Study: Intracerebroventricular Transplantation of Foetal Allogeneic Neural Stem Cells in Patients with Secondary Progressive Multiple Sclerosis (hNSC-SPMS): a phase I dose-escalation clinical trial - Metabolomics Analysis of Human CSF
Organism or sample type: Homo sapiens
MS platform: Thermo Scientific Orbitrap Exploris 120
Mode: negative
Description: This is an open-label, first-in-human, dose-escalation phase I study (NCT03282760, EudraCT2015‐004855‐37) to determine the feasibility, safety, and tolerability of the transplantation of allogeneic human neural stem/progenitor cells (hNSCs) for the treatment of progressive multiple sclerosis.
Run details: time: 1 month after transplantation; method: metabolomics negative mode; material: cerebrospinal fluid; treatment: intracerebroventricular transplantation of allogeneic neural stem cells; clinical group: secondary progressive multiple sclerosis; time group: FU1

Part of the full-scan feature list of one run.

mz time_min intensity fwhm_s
377.0037 2.22 2.9e5 1
385.2597 2.22 2.5e5 1
303.0202 2.22 2.1e5 2
284.9743 2.22 2.1e5 2
527.0751 2.22 1.7e5 1
593.1225 2.22 1.6e5 6
335.1173 2.22 1.5e5 1
344.1747 2.22 1.2e5 2
646.1312 2.22 1.1e5 3
613.5597 2.22 8.4e4 2
306.2013 2.23 1.2e6 8
311.2228 2.23 9.0e5 2
390.0939 2.23 3.1e5 3
331.0505 2.23 1.6e5 1
226.0073 2.23 1.4e5 2
308.1978 2.23 1.3e5 3
271.2278 2.23 1.2e5 2
343.2490 2.23 1.2e5 1
225.0076 2.23 1.2e6 2
893.1561 2.23 8.8e5 4
405.2858 2.23 8.1e5 2
240.0229 2.23 7.6e5 1
803.1058 2.23 5.3e5 6
381.2412 2.23 2.8e5 2
433.0121 2.23 1.8e5 1
421.2993 2.23 1.8e5 5
391.2704 2.23 1.7e5 2
527.2533 2.23 1.6e5 3
450.2970 2.23 1.6e5 4
823.1153 2.23 1.6e5 4
363.1851 2.23 1.4e5 4
227.0045 2.23 1.3e5 2
614.3580 2.23 1.3e5 2
134.0472 2.23 8.5e4 3
466.3107 2.23 7.6e4 2
563.3806 2.23 7.0e5 1
259.1191 2.23 6.8e5 1
669.1748 2.23 6.6e5 5
319.1402 2.23 5.3e5 1
435.0819 2.23 4.9e5 1
339.1789 2.23 4.9e5 1
83.0502 2.23 4.7e5 1
127.0401 2.23 4.2e5 1
225.1496 2.23 3.3e5 2
135.8948 2.23 3.0e5 6
256.8464 2.23 1.3e5 3
389.0767 2.24 1.0e6 1
183.1391 2.24 6.4e5 1
160.9355 2.24 2.1e5 6
159.9392 2.24 1.4e5 2
115.0037 2.24 1.0e5 3
702.5970 2.24 9.7e4 4
243.1966 2.24 6.4e5 2
166.9937 2.24 1.8e5 4
74.9903 2.25 8.9e5 1
301.0411 2.25 1.3e6 1
379.2160 2.25 7.5e5 1
136.8632 2.25 6.7e5 4
931.1299 2.25 5.4e5 2
65.0145 2.25 5.3e5 3
575.0703 2.25 3.7e5 2
174.8871 2.25 3.2e5 3
479.1180 2.25 2.6e5 2
129.0557 2.25 2.4e5 3
143.0713 2.25 2.1e5 3
224.8035 2.25 2.0e5 6
528.0703 2.26 7.7e5 2
469.2829 2.26 7.3e5 2
361.0811 2.26 5.9e5 1
930.1341 2.26 5.2e5 2
467.2322 2.26 4.8e5 2
403.2702 2.26 4.3e5 2
225.0619 2.26 4.3e5 2
161.9136 2.26 4.1e5 5
256.2363 2.26 3.6e5 6
293.1792 2.26 3.4e5 2
155.8742 2.26 2.3e5 4
929.1331 2.26 4.4e5 2
805.1047 2.26 3.9e5 2
511.0797 2.26 2.8e5 2
116.9725 2.26 2.7e5 8
422.1495 2.26 2.5e5 2
311.1687 2.27 1.4e6 20
366.2222 2.27 1.2e6 2
134.8661 2.27 8.8e5 21
302.9850 2.27 5.6e5 2
525.2013 2.27 4.9e5 12
368.2653 2.27 3.2e5 1
325.1845 2.27 1.2e6 3
118.9269 2.27 9.0e5 4
226.9869 2.27 8.2e5 1
216.8538 2.27 4.5e5 10
561.0182 2.27 3.0e5 3
383.1747 2.27 2.9e5 2
391.2886 2.27 2.5e5 3
520.3934 2.27 2.3e5 2
101.0244 2.27 2.3e5 1
156.9123 2.27 1.8e5 2
507.0126 2.28 1.2e6 1
453.0916 2.28 1.1e6 1
339.1999 2.28 6.2e5 22
509.0097 2.28 6.0e5 1
493.1239 2.28 3.9e5 1
457.0638 2.28 2.4e5 1
221.8005 2.28 1.9e5 2
462.1162 2.28 1.3e5 6
471.0795 2.28 1.2e6 1
743.1389 2.28 9.2e5 1
388.1555 2.28 8.4e5 2
503.0688 2.28 5.7e5 1
581.1039 2.28 5.1e5 1
417.3221 2.28 4.3e5 1
531.1008 2.28 3.2e5 1
495.0485 2.28 2.3e5 1
817.1580 2.28 1.9e5 3
256.8463 2.28 1.4e5 5
281.2486 2.28 1.2e5 7
147.9589 2.28 1.9e5 5
506.0515 2.28 1.8e5 4
284.2675 2.28 1.2e5 5
80.9168 2.29 5.9e5 12
596.1023 2.29 3.0e5 2
201.9061 2.29 1.8e5 6
248.5817 2.29 1.5e5 6
301.0060 2.29 6.9e5 1
357.0135 2.29 6.0e5 2
619.2833 2.29 5.4e5 1
523.0619 2.29 4.9e5 2
376.0740 2.29 4.4e5 1
282.9952 2.29 4.1e5 2
595.1022 2.29 3.8e5 2
283.0496 2.29 2.5e5 2
217.8539 2.29 1.2e5 6
317.0723 2.30 1.2e6 1
448.0641 2.30 1.0e6 1
463.0953 2.30 8.9e5 1
526.0912 2.30 7.2e5 1
356.0844 2.30 6.8e5 1
136.8632 2.30 6.7e5 1
167.0201 2.30 5.7e5 1
242.0385 2.30 5.5e5 1
391.0193 2.30 2.7e5 2
89.0421 2.30 2.6e5 1
745.1176 2.30 2.1e5 2
367.2135 2.30 1.3e6 1
665.1197 2.30 9.5e5 2
463.0590 2.30 8.6e5 2
595.1195 2.30 8.1e5 2
601.0567 2.30 7.9e5 1
539.0919 2.30 6.1e5 3
639.0314 2.30 4.9e5 1
945.1826 2.30 4.1e5 3
943.1843 2.30 3.8e5 5
512.0389 2.30 3.3e5 2
161.0456 2.30 2.8e5 7
488.0169 2.30 2.5e5 1
715.1258 2.30 2.3e5 2
614.3579 2.30 2.0e5 5
361.2781 2.30 1.8e5 2
586.9872 2.30 1.5e5 1
427.1820 2.30 1.3e5 5
747.1165 2.30 1.3e5 3
298.1564 2.30 1.3e5 6
379.2161 2.30 1.2e5 1
421.2991 2.30 9.7e4 5
479.1181 2.30 9.4e4 5
537.3832 2.30 9.0e4 5
119.0350 2.30 7.6e4 2
92.0254 2.30 7.1e4 5
729.1417 2.31 9.1e5 2
662.0562 2.31 7.8e5 1
271.2279 2.31 6.2e5 2
593.1223 2.31 5.9e5 2
955.1203 2.31 1.5e5 3
655.0682 2.31 1.4e5 3
243.0534 2.31 8.1e4 3
166.9937 2.31 2.8e5 9
579.0701 2.31 1.3e5 2
147.9465 2.31 1.1e5 5
376.0407 2.32 7.0e5 1
269.2122 2.32 4.6e5 3
705.0971 2.32 3.9e5 3
436.0409 2.32 2.9e5 1
327.0943 2.32 1.8e5 1
381.1953 2.32 1.5e5 4
84.9512 2.32 1.4e5 7
403.3246 2.32 1.1e5 4
954.1230 2.32 1.1e5 3
733.1369 2.32 6.8e4 1
948.1809 2.32 6.7e4 2
669.1208 2.32 5.2e5 3
197.1547 2.32 3.1e5 2
944.1854 2.32 2.6e5 5
94.9251 2.32 1.2e5 4
115.0401 2.32 1.1e5 5
95.9523 2.32 8.8e4 4
157.0870 2.32 8.7e4 4
307.2001 2.32 8.5e4 1
451.2914 2.32 8.0e4 4
411.2340 2.32 7.9e4 2
180.9568 2.32 7.6e4 2
445.0848 2.32 8.2e5 1
248.0800 2.32 4.5e5 8
253.0753 2.32 2.0e5 1
447.0809 2.32 1.8e5 2
732.1161 2.32 1.4e5 2
655.0447 2.32 7.1e4 1
333.1382 2.33 2.8e5 1
221.1547 2.33 2.8e5 1
429.3008 2.33 2.0e5 1
358.9932 2.33 1.7e5 3
377.2988 2.33 1.6e5 5
277.1843 2.33 1.4e5 5
372.2938 2.33 1.3e5 5
401.1407 2.33 1.3e5 5
261.9846 2.33 7.8e4 5
515.4502 2.33 4.6e5 1
525.0414 2.33 2.2e5 1
118.0159 2.33 1.2e5 5
138.8602 2.33 1.2e5 5
348.2033 2.33 9.7e4 4
450.2978 2.33 8.8e4 2
795.1646 2.33 7.2e4 2
125.9004 2.34 2.9e5 15
355.2490 2.34 1.5e5 2
933.1288 2.34 1.2e5 4
379.2443 2.34 1.1e5 3
146.0346 2.34 8.3e4 4
485.0200 2.34 1.2e6 1
333.2284 2.34 8.7e5 1
509.0644 2.34 8.5e5 1
659.0272 2.34 1.8e5 3
169.8337 2.34 1.4e5 4
489.0142 2.34 1.2e5 2
134.0473 2.34 8.8e4 3
507.0308 2.35 7.4e5 1
413.0154 2.35 7.4e5 1
436.0409 2.35 5.9e5 1
357.0135 2.35 4.5e5 4
377.0388 2.35 3.8e5 1
437.1279 2.35 3.4e5 1
282.9950 2.35 2.4e5 1
313.0423 2.35 2.0e5 1
359.0107 2.35 1.7e5 1
677.5495 2.35 1.7e5 4
435.0091 2.35 1.6e5 2
455.0482 2.35 1.4e5 1
669.2987 2.35 1.3e5 4
366.1679 2.35 1.2e5 3
369.1048 2.35 1.0e5 1
503.2089 2.35 6.8e4 3
806.1069 2.35 6.8e4 3
371.0659 2.35 1.2e6 3
343.1710 2.35 9.7e5 6
536.3809 2.35 2.7e5 14
82.9541 2.35 2.5e5 12
589.3360 2.35 1.7e5 7
650.0896 2.35 1.2e5 2
342.1727 2.35 1.1e5 4
393.2959 2.35 1.0e5 2
793.1682 2.35 7.8e4 4
474.3882 2.35 6.9e4 3
91.0228 2.35 6.9e4 1
110.9758 2.35 6.3e4 2
389.0402 2.36 7.8e5 1
515.0669 2.36 5.5e5 1
803.1603 2.36 2.2e5 2
441.0657 2.36 2.1e5 3
676.1081 2.36 1.4e5 2
542.0860 2.36 1.3e5 1
653.0877 2.36 1.2e5 2
789.1450 2.36 1.0e5 2
515.4502 2.36 8.6e5 1
886.6082 2.36 5.7e5 1
806.1348 2.36 5.0e5 2
593.4276 2.36 2.2e5 1
327.0941 2.36 2.1e5 1
491.3594 2.36 1.8e5 1
267.1579 2.36 1.8e5 2
882.0840 2.36 1.1e5 2
674.1472 2.36 9.6e4 1
823.1154 2.36 9.5e4 3
367.2854 2.36 8.9e4 2
785.0536 2.36 7.9e4 2
485.2714 2.36 7.8e4 2
112.0153 2.36 7.2e4 3
559.0388 2.37 6.2e5 1
586.0580 2.37 2.7e5 1
158.8709 2.37 1.3e5 2
672.1493 2.37 2.3e5 2
445.1126 2.37 1.9e5 2
493.0331 2.37 1.7e5 2
569.3286 2.37 7.6e4 4
635.0370 2.37 1.3e6 1
599.0604 2.37 1.2e6 1
519.1037 2.37 1.1e6 2
645.1304 2.37 7.6e5 3
511.3586 2.37 7.3e5 8
662.0558 2.37 5.3e5 1
510.3649 2.37 5.2e5 7
669.1751 2.37 3.5e5 4
463.1130 2.37 3.3e5 2
673.1494 2.37 1.8e5 3
300.0301 2.37 1.5e5 2
277.0514 2.37 1.2e5 4
199.1704 2.37 1.1e5 2
285.2435 2.37 1.0e5 2
365.0883 2.37 7.8e4 4
313.1646 2.37 6.6e4 1
409.2725 2.38 1.3e6 1
419.3015 2.38 3.9e5 2
585.5285 2.38 1.4e5 6
527.2533 2.38 1.9e5 6
143.9914 2.38 1.5e5 3
74.9908 2.39 1.1e6 1
211.0464 2.39 1.1e6 1
595.1018 2.39 1.1e6 2
359.0476 2.39 9.0e5 1
169.0344 2.39 8.3e5 1
247.0440 2.39 8.3e5 1
297.1531 2.39 8.0e5 7
239.0774 2.39 7.7e5 7
300.0256 2.39 6.4e5 2
533.3519 2.39 5.5e5 6
167.0201 2.39 4.2e5 1
282.9952 2.39 3.1e5 2
103.0401 2.39 2.7e5 2
670.1759 2.39 2.6e5 2
617.4821 2.39 2.5e5 3
163.0404 2.39 2.4e5 1
594.3752 2.39 1.7e5 2
507.0485 2.39 1.6e5 3
265.1479 2.39 5.5e5 11
155.0018 2.39 4.6e5 11
120.0316 2.39 3.2e5 31
74.9902 2.39 3.1e5 2
486.9931 2.39 2.5e5 1
66.0098 2.39 2.4e5 2
94.9808 2.39 2.3e5 2
115.0037 2.39 2.2e5 2
127.8973 2.39 1.9e5 6
545.2637 2.39 1.6e5 2
613.5594 2.39 1.5e5 3
409.2541 2.40 4.6e5 2
734.0651 2.40 2.2e5 6
581.0494 2.40 2.0e5 2
393.1046 2.40 2.4e5 2
821.1161 2.40 2.2e5 3
512.3617 2.40 2.1e5 7
433.0664 2.41 1.3e6 1
503.0653 2.41 1.2e6 1
523.1163 2.41 1.1e6 2
509.1006 2.41 9.6e5 1
302.0050 2.41 9.2e5 1
445.0847 2.41 7.2e5 2
581.0312 2.41 4.3e5 2
613.0758 2.41 2.2e5 1
495.0486 2.41 4.3e5 2
93.0202 2.41 3.5e5 2
673.0981 2.41 1.7e5 4
161.0456 2.41 1.5e5 1
779.5165 2.41 1.4e5 5
392.3096 2.41 1.3e5 2
437.0249 2.42 1.3e6 1
224.0317 2.42 1.2e6 3
453.0369 2.42 8.8e5 2
531.0466 2.42 7.9e5 1
662.0559 2.42 7.1e5 1
92.0216 2.42 7.0e5 2
232.9247 2.42 6.5e5 2
387.0610 2.42 5.0e5 2
466.0896 2.42 4.9e5 2
93.0013 2.42 4.1e5 3
653.0865 2.42 3.4e5 1
236.0962 2.42 3.1e5 6
534.3544 2.42 2.3e5 5
269.2122 2.42 2.2e5 2
359.0839 2.42 2.2e5 2
822.1167 2.42 1.5e5 4
409.2632 2.42 1.5e5 5
241.0630 2.42 7.5e5 3
93.0189 2.42 7.1e5 2
726.1428 2.42 3.7e5 3
583.0291 2.42 3.6e5 2
655.0682 2.42 3.1e5 3
535.4027 2.42 2.9e5 1
785.0530 2.42 2.4e5 1
611.3292 2.42 2.2e5 6
525.0415 2.42 2.1e5 2
321.0626 2.42 2.1e5 3
954.1225 2.42 2.0e5 3
744.1944 2.43 1.2e6 3
745.1182 2.43 8.0e5 2
787.0513 2.43 3.0e5 2
726.1785 2.43 3.0e5 3
469.2924 2.43 2.0e5 8
250.1448 2.43 8.7e5 1
242.0561 2.43 8.2e5 2
126.9050 2.43 5.8e5 10
505.0515 2.43 4.9e5 4
